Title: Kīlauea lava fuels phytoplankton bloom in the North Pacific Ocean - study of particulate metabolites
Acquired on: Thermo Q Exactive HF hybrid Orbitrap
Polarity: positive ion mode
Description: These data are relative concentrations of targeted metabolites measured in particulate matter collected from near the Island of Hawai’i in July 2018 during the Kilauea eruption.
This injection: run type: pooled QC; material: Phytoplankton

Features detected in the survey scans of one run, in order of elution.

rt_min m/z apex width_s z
0.75 210.8558 2.1e5 6 -
0.75 186.0277 2.1e5 6 -
0.75 154.0361 2.1e5 8 -
0.75 452.7769 2.0e5 6 -
0.75 192.1231 1.8e5 1 -
0.76 347.1449 8.3e5 2 -
0.76 278.9009 7.9e5 10 -
0.76 398.7521 7.8e5 7 -
0.76 215.0161 7.2e5 1 -
0.76 158.1037 5.5e5 2 -
0.76 187.1077 5.2e5 2 -
0.76 190.8481 4.4e5 7 -
0.76 149.0631 3.8e5 2 -
0.76 700.4927 3.7e5 4 -
0.76 236.9981 3.6e5 1 -
0.76 333.1292 2.8e5 3 -
0.76 93.0219 2.8e5 7 -
0.76 130.0863 2.7e5 3 -
0.76 502.7041 2.4e5 6 -
0.76 185.0921 2.2e5 2 -
0.76 446.7423 2.0e5 6 -
0.76 120.0327 2.0e5 14 -
0.76 428.6743 1.7e5 5 -
0.76 284.8318 1.6e5 7 -
0.76 209.0842 6.7e5 3 -
0.76 175.1077 5.3e5 3 -
0.76 270.9644 3.9e5 9 -
0.76 124.0871 3.7e5 7 -
0.76 444.7452 3.5e5 7 -
0.76 231.8747 3.4e5 8 -
0.76 174.1125 3.2e5 3 -
0.76 158.0812 2.3e5 3 -
0.76 760.4485 2.2e5 2 -
0.76 302.9166 2.1e5 5 -
0.77 94.5459 7.4e5 10 -
0.77 291.1050 6.9e5 3 -
0.77 454.9782 4.8e5 2 -
0.77 122.5473 4.6e5 9 -
0.77 348.0704 4.2e5 2 -
0.77 229.0426 3.7e5 2 -
0.77 370.0524 3.6e5 2 -
0.77 384.7893 2.9e5 7 -
0.77 247.9484 2.5e5 9 -
0.77 142.0097 2.1e5 5 -
0.77 221.9420 1.6e5 6 -
0.77 246.9552 8.8e5 9 -
0.77 118.1229 8.2e5 2 -
0.77 127.0728 7.1e5 2 -
0.77 183.0338 5.2e5 7 -
0.77 167.0736 5.1e5 2 -
0.77 260.9356 4.2e5 8 -
0.77 231.9708 3.7e5 5 -
0.77 262.9327 3.2e5 8 -
0.77 273.0945 2.8e5 2 -
0.77 183.0364 2.4e5 7 -
0.77 145.0011 2.1e5 5 -
0.77 103.0507 2.0e5 8 -
0.77 237.9196 1.8e5 6 -
0.77 162.0149 1.7e5 6 -
0.77 185.1149 1.7e5 15 -
0.77 258.8356 1.5e5 4 -
0.77 185.0309 1.5e5 6 -
0.78 119.9877 4.0e5 6 -
0.78 145.1083 2.6e5 2 -
0.78 213.0360 2.3e5 4 -
0.78 337.8236 1.6e5 5 -
0.78 287.8964 1.4e5 5 -
0.78 148.0427 4.2e5 4 -
0.78 182.0673 2.9e5 4 -
0.78 391.0325 2.7e5 4 -
0.78 336.7808 1.6e5 2 -
0.79 186.1125 4.8e5 6 -
0.79 326.8306 3.3e5 8 -
0.79 386.7864 3.0e5 7 -
0.79 248.9525 2.8e5 7 -
0.79 139.0521 2.3e5 3 -
0.79 163.0116 1.9e5 7 -
0.79 413.0145 1.8e5 2 -
0.79 162.0074 1.7e5 164 -
0.79 216.9397 1.4e5 6 -
0.79 185.9420 1.3e5 6 -
0.79 268.8721 7.2e5 10 -
0.79 396.7551 4.6e5 8 -
0.79 265.1314 4.1e5 2 -
0.79 166.9163 3.7e5 10 -
0.79 270.8692 3.3e5 9 -
0.79 328.8278 2.7e5 7 -
0.79 97.0401 2.2e5 2 -
0.79 632.5838 1.7e5 3 -
0.79 512.6725 1.5e5 3 -
0.79 402.6854 1.3e5 4 -
0.80 369.0507 2.9e5 3 -
0.80 96.0449 2.7e5 3 -
0.80 156.1019 2.2e5 4 -
0.80 129.0524 7.3e5 3 -
0.80 460.7046 1.0e5 2 -
0.81 130.0500 5.0e5 2 -
0.81 236.9982 1.7e5 3 -
0.81 191.0541 3.0e5 5 -
0.81 148.0968 2.6e5 5 -
0.81 351.1165 2.1e5 2 -
0.81 252.9405 1.2e5 4 -
0.82 130.0976 7.3e5 2 -
0.82 168.1019 2.8e5 5 -
0.82 192.1595 2.7e5 3 -
0.82 284.8497 2.3e5 8 -
0.82 129.0911 1.3e5 16 -
0.82 171.0992 1.1e5 13 -
0.82 152.0455 1.1e5 2 -
0.82 230.9218 1.0e5 4 -
0.82 191.9266 1.0e5 4 -
0.82 228.9240 7.6e5 10 -
0.82 166.0533 2.1e5 4 -
0.82 352.8447 1.8e5 6 -
0.82 402.7644 1.2e5 3 -
0.82 210.9134 1.1e5 5 -
0.82 310.8625 1.1e5 2 -
0.82 183.9651 1.1e5 5 -
0.83 251.9400 8.2e5 10 -
0.83 364.8106 1.7e5 5 -
0.83 99.0809 1.4e5 13 -
0.83 297.9329 1.4e5 7 -
0.83 134.1024 1.2e5 1 -
0.83 127.0755 1.2e5 50 -
0.84 207.0686 3.1e5 3 -
0.84 226.8909 1.9e5 7 -
0.84 244.9015 1.6e5 7 -
0.84 216.0949 1.1e5 6 -
0.84 330.8629 1.0e5 3 -
0.84 267.9176 2.4e5 9 -
0.84 316.9776 2.0e5 18 -
0.84 167.0928 1.9e5 2 -
0.84 177.1315 1.7e5 3 -
0.84 144.6052 1.3e5 2 -
0.84 120.0226 1.2e5 4 -
0.84 332.9551 1.1e5 4 -
0.84 144.9344 1.0e5 14 -
0.85 229.9581 4.5e5 18 -
0.85 99.0558 3.2e5 29 -
0.85 262.0496 3.1e5 30 -
0.85 306.8518 2.7e5 7 -
0.85 313.9105 1.5e5 17 -
0.85 175.1190 1.5e5 2 -
0.85 420.8322 1.0e5 3 -
0.85 180.5745 9.8e4 5 -
0.85 334.7766 9.0e4 2 -
0.86 122.0603 2.1e5 11 -
0.86 245.1497 1.6e5 2 -
0.86 126.9898 1.3e5 164 -
0.86 260.0014 8.9e4 2 -
0.86 130.0236 8.2e4 14 -
0.86 268.0792 7.6e5 3 -
0.86 94.5468 6.1e5 7 -
0.86 290.0611 2.0e5 2 -
0.86 196.0968 9.5e4 2 -
0.87 168.5650 3.8e5 48 -
0.87 146.0924 3.7e5 2 -
0.87 223.0634 1.2e5 3 -
0.87 190.1438 6.5e5 2 -
0.87 205.0894 3.0e5 2 -
0.87 125.0790 2.9e5 2 -
0.87 284.8698 2.7e5 13 -
0.87 262.8879 2.5e5 22 -
0.87 177.0580 1.6e5 2 -
0.87 250.0798 1.6e5 1 -
0.87 228.0978 1.5e5 2 -
0.87 222.9197 9.7e4 14 -
0.87 170.0270 6.6e4 2 -
0.88 212.0741 6.4e5 58 -
0.88 102.9707 4.3e5 156 -
0.88 228.1343 3.7e5 2 -
0.88 332.0755 2.7e5 1 -
0.88 99.0445 1.8e5 3 -
0.88 120.0236 1.8e5 3 -
0.88 97.0653 1.6e5 91 -
0.88 851.2643 1.6e5 1 -
0.88 113.0600 1.6e5 10 -
0.88 323.0911 1.5e5 22 -
0.88 101.0036 1.4e5 1 -
0.88 97.0844 1.2e5 1 -
0.88 197.9921 1.1e5 42 -
0.88 216.0954 1.0e5 10 -
0.88 172.1332 6.3e5 3 -
0.88 97.0765 6.2e5 1 -
0.88 405.1795 4.2e5 1 -
0.88 394.1885 3.3e5 1 -
0.88 348.0704 3.0e5 2 -
0.88 105.0037 2.3e5 6 -
0.88 125.0963 1.5e5 38 -
0.88 183.1541 1.3e5 1 -
0.88 141.0910 1.2e5 49 -
0.88 179.9812 8.8e4 13 -
0.89 182.1176 5.7e5 2 -
0.89 469.2095 5.1e5 2 2
0.89 101.1077 5.0e5 2 -
0.89 158.1539 4.9e5 2 -
0.89 458.2179 4.3e5 1 2
0.89 533.2390 3.9e5 1 2
0.89 522.2474 2.8e5 2 -
0.89 260.1969 2.8e5 2 -
0.89 173.1000 2.7e5 1 -
0.89 345.0460 2.6e5 1 -
0.89 202.1074 2.6e5 2 -
0.89 130.0864 2.1e5 1 -
0.89 480.2008 2.0e5 1 -
0.89 196.1444 1.7e5 1 -
0.89 219.1339 1.2e5 3 -
0.89 109.1016 1.1e5 49 -
0.89 252.0455 8.0e4 10 -
0.89 204.0786 8.1e5 1 -
0.89 242.1499 5.5e5 2 -
0.89 351.1164 5.3e5 2 -
0.89 184.1332 5.2e5 2 -
0.89 259.1289 4.1e5 1 -
0.89 183.0765 2.6e5 1 -
0.89 206.0757 2.5e5 1 -
0.89 229.1547 2.2e5 2 -
0.89 597.2680 2.1e5 1 -
0.89 210.0622 2.0e5 2 -
0.89 586.2766 1.9e5 1 -
0.89 373.0984 1.8e5 2 -
0.89 183.1151 1.6e5 1 -
0.89 258.1449 1.6e5 1 -
0.89 126.0663 1.6e5 1 -
0.89 213.1233 1.6e5 1 -
0.89 210.1237 1.1e5 2 -
0.90 194.1288 7.6e5 2 -
0.90 137.0588 2.8e5 2 -
0.90 101.0601 2.0e5 9 -
0.90 214.0646 1.6e5 1 -
0.90 282.9276 1.5e5 2 -
0.90 239.0337 1.3e5 7 -
0.90 500.1933 1.2e5 1 -
0.90 119.0359 1.0e5 19 -
0.90 376.9291 7.9e4 2 -
0.90 202.1802 7.4e5 2 -
0.90 209.0445 7.4e5 2 -
0.90 221.0842 7.0e5 2 -
0.90 191.0339 6.8e5 2 -
0.90 250.6002 6.4e5 2 -
0.90 246.9635 5.2e5 2 -
0.90 244.0136 4.8e5 2 -
0.90 308.9542 4.3e5 3 -
0.90 162.9978 3.5e5 2 -
0.90 270.1812 3.0e5 1 -
0.90 116.0529 2.6e5 3 -
0.90 204.1595 2.5e5 2 -
0.90 330.9361 2.4e5 3 -
0.90 198.0074 2.4e5 2 -
0.90 224.9816 2.3e5 2 -
0.90 246.0108 2.2e5 2 -
0.90 306.0043 2.2e5 2 -
0.90 179.0165 2.1e5 2 -
0.90 218.1387 2.1e5 2 -
0.90 233.1496 2.0e5 2 -
0.90 311.0565 2.0e5 1 -
0.90 267.0801 1.9e5 2 -
0.90 260.9457 1.9e5 2 -
0.90 304.9221 1.8e5 2 -
0.90 248.9605 1.7e5 2 -
0.90 180.1362 1.6e5 3 -
0.90 220.0430 1.6e5 2 -
0.90 283.0576 1.6e5 1 -
0.90 185.0487 1.5e5 2 -
0.90 180.0697 1.4e5 2 -
0.90 259.9911 1.4e5 2 -
0.90 230.1387 1.4e5 1 -
0.90 228.9933 1.4e5 2 -
0.90 125.5525 1.4e5 2 -
0.90 187.0088 1.3e5 2 -
0.90 159.0652 1.3e5 1 -
0.90 354.9471 1.3e5 3 -
0.90 114.0447 1.3e5 1 -
0.90 262.9427 1.3e5 2 -
0.90 254.0424 1.3e5 2 -
0.90 284.9247 1.2e5 2 -
0.90 188.0525 1.1e5 2 -
0.90 222.0316 1.1e5 2 -
0.90 304.9290 9.4e4 1 -
0.90 197.0271 9.4e4 2 -
0.90 282.9883 9.4e4 2 -
0.90 114.4977 8.5e4 16 -
0.90 276.9232 7.2e4 2 -
0.90 185.0315 7.1e4 8 -
0.91 184.9797 4.3e5 2 -
0.91 243.0591 3.2e5 2 -
0.91 223.0563 2.9e5 2 -
0.91 200.0404 2.6e5 2 -
0.91 186.0986 2.1e5 2 -
0.91 286.9722 1.9e5 3 -
0.91 228.0353 1.9e5 2 -
0.91 253.1105 1.6e5 2 -
0.91 205.0194 1.6e5 3 -
0.91 246.1448 1.5e5 3 -
0.91 222.1125 1.5e5 3 -
0.91 197.1146 1.3e5 2 -
0.91 111.0808 1.2e5 36 -
0.91 131.0385 1.1e5 2 -
0.91 220.9975 1.1e5 2 -
0.91 242.9384 1.1e5 2 -
0.91 143.0683 1.0e5 2 -
0.91 140.5337 1.0e5 9 -
0.91 211.0419 8.3e4 2 -
0.91 127.1119 6.6e4 6 -
0.91 190.0126 8.0e5 2 -
0.91 196.0206 7.7e5 2 -
0.91 168.1230 4.9e5 2 -
0.91 153.0407 4.9e5 2 -
0.91 196.1544 4.8e5 2 -
0.91 325.0881 4.2e5 1 -
0.91 135.0302 2.9e5 2 -
0.91 278.0371 2.4e5 2 -
0.91 212.9995 1.7e5 1 -
0.91 175.0357 1.6e5 2 -
0.91 110.0352 1.5e5 2 -
0.91 309.0349 1.5e5 1 -
0.91 294.0145 1.2e5 2 -
0.91 140.0342 1.1e5 1 -
0.91 352.1603 1.0e5 2 -
0.91 260.1129 1.0e5 2 -
0.91 267.9614 9.6e4 2 -
0.91 239.9887 9.2e4 1 -
0.91 160.0228 7.1e4 19 -
0.92 212.1394 4.0e5 2 -
0.92 184.0969 2.6e5 2 -
0.92 187.0578 2.2e5 2 -
0.92 250.1108 2.0e5 3 -
0.92 113.0349 1.4e5 3 -
0.92 203.5737 1.3e5 2 -
0.92 236.0091 1.1e5 1 -
0.92 353.0867 1.1e5 2 -
0.92 157.0472 1.0e5 4 -
0.92 170.0270 9.6e4 188 -
0.92 101.0281 7.2e4 16 -
0.92 288.2030 2.8e5 3 -
0.92 260.1605 2.7e5 3 -
0.92 195.1129 2.1e5 2 -
0.92 241.1546 2.0e5 3 -
0.92 172.1696 1.7e5 2 -
0.92 307.1265 1.1e5 1 -
0.92 144.0042 8.5e4 8 -
0.92 224.0778 8.1e4 1 -
0.92 315.9436 8.0e4 9 -
0.92 126.0055 7.2e4 6 -
0.92 118.9915 7.0e4 19 -
0.92 155.9932 6.0e4 2 -
0.92 200.8592 5.5e4 4 -
0.93 212.0529 3.1e5 4 -
0.93 215.0893 2.2e5 5 -
0.93 208.1002 1.9e5 2 -
0.93 190.0710 1.2e5 4 -
0.93 237.9196 7.6e4 20 -
0.93 142.0098 6.9e4 4 -
0.93 210.9134 6.3e4 6 -
0.93 233.0996 4.5e5 2 -
0.93 198.1489 1.2e5 3 -
0.93 241.9996 9.3e4 12 -
0.93 275.8530 8.7e4 9 -
0.93 230.9218 7.0e4 4 -
0.93 364.8105 6.8e4 8 -
0.93 167.0897 6.4e4 1 -
0.93 326.8306 6.3e4 6 -
0.93 273.8558 6.3e4 5 -
0.93 239.9167 6.1e4 13 -
0.93 372.7381 5.5e4 3 -
0.93 394.8181 5.4e4 2 -
0.94 248.8068 8.5e4 11 -
0.94 154.0134 7.9e4 10 -
0.94 216.9227 7.9e4 10 -
0.94 352.7407 7.7e4 7 -
0.94 183.9651 7.6e4 14 -
0.94 184.8994 7.5e4 5 -
0.94 126.0414 7.4e4 16 -
0.94 219.8914 5.5e4 3 -
0.94 170.9609 5.1e4 2 -
0.94 104.1074 5.0e4 2 -
0.95 416.1777 5.0e5 2 1
0.95 450.1389 2.0e5 2 -
0.95 438.1599 1.8e5 2 -
0.95 233.8718 1.0e5 12 -
0.95 240.1091 8.9e4 3 -
0.95 248.9525 6.9e4 10 -
0.95 208.8587 6.2e4 5 -
0.95 204.9570 5.1e4 4 -
0.95 221.1397 2.8e5 3 -
0.95 414.1621 2.7e5 2 -
0.95 238.0935 1.8e5 2 -
0.95 436.1442 1.1e5 2 -
0.95 162.0023 8.5e4 11 -
0.95 174.5268 7.9e4 6 -
0.95 193.0661 7.7e4 7 -
0.95 338.9596 7.4e4 10 -
0.95 494.0886 7.1e4 2 -
0.95 496.0867 6.9e4 2 -
0.95 346.8884 6.7e4 6 -
0.95 233.9680 5.6e4 4 -
0.95 104.9082 5.1e4 11 -
0.96 172.0968 8.7e4 2 -
0.96 155.9928 6.9e4 2 -
0.96 147.9897 6.7e4 30 -
